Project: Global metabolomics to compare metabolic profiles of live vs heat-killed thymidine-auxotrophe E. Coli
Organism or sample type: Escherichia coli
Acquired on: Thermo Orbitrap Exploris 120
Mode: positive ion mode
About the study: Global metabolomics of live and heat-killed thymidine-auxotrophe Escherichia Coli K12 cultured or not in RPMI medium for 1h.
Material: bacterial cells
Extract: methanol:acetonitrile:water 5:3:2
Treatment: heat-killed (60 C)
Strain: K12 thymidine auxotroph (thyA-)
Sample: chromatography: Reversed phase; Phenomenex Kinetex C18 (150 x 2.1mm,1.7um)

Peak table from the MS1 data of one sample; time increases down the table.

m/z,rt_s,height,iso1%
300.202,103,2.7e5,12
468.755,103,1.8e5,59
283.175,103,1.7e5,-
305.157,103,5.5e4,-
519.028,103,4.4e4,-
349.708,103,4.2e4,-
99.081,103,3.7e4,-
314.181,103,7.2e4,-
344.228,104,4.4e5,14
568.837,104,1.2e5,57
327.201,104,9.0e4,-
681.874,104,8.9e4,-
681.623,104,8.8e4,110
455.214,104,6.4e4,-
229.137,104,4.8e4,-
157.084,104,4.7e4,-
183.099,104,4.4e4,-
288.679,104,6.4e4,-
709.892,104,4.6e4,-
225.110,104,3.8e4,-
388.254,104,3.9e5,-
378.200,104,1.1e5,-
358.207,104,9.9e4,-
710.395,104,6.7e4,-
710.145,104,4.8e4,-
330.174,104,2.2e5,34
659.340,104,1.1e5,-
910.081,104,7.3e4,-
95.044,104,3.4e4,-
81.521,105,5.7e5,-
419.726,105,4.3e5,46
432.280,105,3.1e5,-
540.309,105,8.2e4,-
102.536,105,6.3e4,-
202.043,105,4.3e4,-
476.307,105,2.3e5,-
886.265,105,8.7e4,-
130.159,105,5.6e5,-
262.097,105,1.7e5,-
520.333,105,1.4e5,-
